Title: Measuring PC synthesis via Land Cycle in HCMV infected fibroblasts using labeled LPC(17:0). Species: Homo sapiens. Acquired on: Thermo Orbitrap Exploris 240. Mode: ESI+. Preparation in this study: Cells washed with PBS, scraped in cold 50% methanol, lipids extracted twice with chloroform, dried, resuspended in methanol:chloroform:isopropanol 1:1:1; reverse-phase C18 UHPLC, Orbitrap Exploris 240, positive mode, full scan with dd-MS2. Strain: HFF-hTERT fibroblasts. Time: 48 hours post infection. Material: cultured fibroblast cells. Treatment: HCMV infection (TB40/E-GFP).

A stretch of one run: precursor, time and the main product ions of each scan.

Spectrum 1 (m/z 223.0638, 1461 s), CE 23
#M/Z Int.
139.8936 0.14
176.1652 0.12
179.9599 0.14
192.0693 0.13
223.0634 1.00

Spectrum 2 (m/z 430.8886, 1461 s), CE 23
#M/Z Int.
65.9461 0.39
107.1359 0.45
141.1801 0.38
148.0976 0.39
172.7924 0.35
202.0656 0.70
298.1216 0.38
361.0257 1.00

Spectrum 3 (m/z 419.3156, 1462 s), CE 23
#M/Z Int.
70.0938 0.72
88.0888 1.00
129.1552 0.75
151.1131 0.83
156.0567 0.69
167.0784 0.77
294.7698 0.69
400.0298 0.79

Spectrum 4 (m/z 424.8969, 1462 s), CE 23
#M/Z Int.
168.9030 1.00
183.1553 0.86
267.3303 0.77
327.2709 0.97

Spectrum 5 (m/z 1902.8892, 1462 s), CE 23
#M/Z Int.
219.7428 0.78
244.2713 0.68
277.7016 0.77
358.2789 0.74
439.3497 0.76
465.5066 0.70
548.5594 0.71
707.0145 0.75
718.4601 0.77
881.8995 0.76
1200.5292 1.00

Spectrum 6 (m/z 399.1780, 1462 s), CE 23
#M/Z Int.
99.0257 0.02
102.0532 0.02
126.1482 0.03
280.9464 0.02
373.2833 0.03
399.1779 1.00

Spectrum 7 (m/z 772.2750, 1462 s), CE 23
#M/Z Int.
95.7142 0.62
102.9189 0.66
129.5004 0.60
295.1036 1.00

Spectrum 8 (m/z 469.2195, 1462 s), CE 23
#M/Z Int.
62.0627 0.21
75.1009 0.23
89.9215 0.22
169.9403 0.27
237.9439 0.27
319.7068 0.24
469.2191 1.00

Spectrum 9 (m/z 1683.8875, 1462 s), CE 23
#M/Z Int.
150.9334 0.65
223.0166 0.63
248.1798 0.66
479.1995 0.70
652.4931 0.73
658.7001 0.67
816.8663 0.63
899.3055 1.00
1097.0706 0.71
1577.1851 0.79

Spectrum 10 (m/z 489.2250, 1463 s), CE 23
#M/Z Int.
63.0912 0.07
64.9598 0.07
73.9557 0.07
74.1055 0.07
129.0290 0.07
163.8558 0.06
315.7186 0.07
489.2244 1.00

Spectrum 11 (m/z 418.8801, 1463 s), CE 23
#M/Z Int.
54.7156 0.76
60.1757 0.79
83.1904 0.82
105.3087 0.78
213.0231 0.80
282.9055 1.00
350.4462 0.85

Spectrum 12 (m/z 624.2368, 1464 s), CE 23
#M/Z Int.
190.8652 0.79
295.1034 0.89
301.0685 1.00
416.2656 0.89

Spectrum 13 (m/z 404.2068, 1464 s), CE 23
#M/Z Int.
52.0447 0.86
82.9999 1.00
160.0285 0.79
167.8485 0.90
174.8187 0.93
262.1362 0.90

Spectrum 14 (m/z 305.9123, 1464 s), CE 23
#M/Z Int.
53.1553 0.87
62.5443 0.83
78.7539 0.80
86.7623 1.00
95.3734 0.79
143.2606 0.80
169.6424 0.75

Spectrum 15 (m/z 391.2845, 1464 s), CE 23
#M/Z Int.
50.9833 0.66
55.9046 0.68
153.0665 0.58
169.0402 0.64
202.0657 1.00
303.7912 0.65

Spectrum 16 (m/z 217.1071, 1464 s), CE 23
#M/Z Int.
50.0708 0.19
92.0406 0.17
138.1141 0.19
155.0703 0.30
217.1061 1.00

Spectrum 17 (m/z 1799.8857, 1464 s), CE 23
#M/Z Int.
180.3940 0.89
497.4162 0.95
590.1547 0.98
694.1281 0.91
781.9879 0.91
1406.0109 1.00

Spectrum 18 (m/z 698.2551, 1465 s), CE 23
#M/Z Int.
80.9478 0.47
124.1370 0.43
144.8373 0.46
163.0678 0.45
221.0848 0.73
239.0948 0.71
295.1031 1.00
369.1223 0.78
399.8090 0.50
450.3653 0.43
461.3358 0.44
633.8005 0.53
668.9864 0.48

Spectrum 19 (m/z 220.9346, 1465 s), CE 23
#M/Z Int.
77.1064 0.18
90.9766 1.00

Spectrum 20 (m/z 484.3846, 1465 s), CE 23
#M/Z Int.
51.5851 0.93
52.6267 0.83
53.0683 0.81
54.1536 0.87
58.8634 0.88
66.3700 0.78
69.4804 1.00
70.1181 0.94
73.9076 0.74
97.6009 0.82
103.7066 0.91
117.7837 0.91
148.6350 0.84
161.7696 0.86

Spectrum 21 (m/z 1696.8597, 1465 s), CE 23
#M/Z Int.
176.2901 0.64
183.9554 0.59
202.0890 1.00
216.4725 0.60
248.1986 0.58
271.8481 0.56
448.7848 0.76
561.9897 0.61
974.6351 0.66
1137.7621 0.64

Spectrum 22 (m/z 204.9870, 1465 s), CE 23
#M/Z Int.
57.9984 0.10
88.9782 0.15
167.9663 0.10
204.9870 1.00

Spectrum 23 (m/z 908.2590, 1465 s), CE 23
#M/Z Int.
131.8951 0.69
161.8441 0.59
202.0887 1.00
288.9972 0.61
355.0710 0.66

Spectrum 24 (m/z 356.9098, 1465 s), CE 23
#M/Z Int.
133.0963 0.80
142.1654 0.70
287.0056 1.00
315.0137 0.88

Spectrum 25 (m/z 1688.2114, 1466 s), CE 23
#M/Z Int.
158.2662 0.98
264.1217 0.87
273.8850 1.00
386.2054 0.86
391.3776 0.84
467.9462 0.78
992.3693 0.99
1233.4236 0.86

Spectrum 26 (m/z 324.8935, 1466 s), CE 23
#M/Z Int.
51.9263 0.86
51.9529 1.00
96.1022 0.81
187.1756 1.00
205.0257 0.91

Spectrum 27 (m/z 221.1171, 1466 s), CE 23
#M/Z Int.
64.9282 0.07
90.9766 0.35
142.9136 0.07
221.1173 1.00

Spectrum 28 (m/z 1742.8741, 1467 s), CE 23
#M/Z Int.
151.7113 0.83
251.4100 0.84
329.3529 1.00
477.4968 0.84
722.3757 0.79
837.1384 0.94
907.3303 0.89
1090.8191 0.84
1565.3339 0.92

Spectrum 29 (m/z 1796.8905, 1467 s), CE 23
#M/Z Int.
195.2216 0.87
205.9059 0.83
408.6690 0.90
553.1063 0.90
572.3297 0.86
586.5300 1.00

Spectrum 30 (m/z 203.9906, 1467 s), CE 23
#M/Z Int.
45.9174 0.13
60.0362 0.12
70.0040 0.14
203.9905 1.00
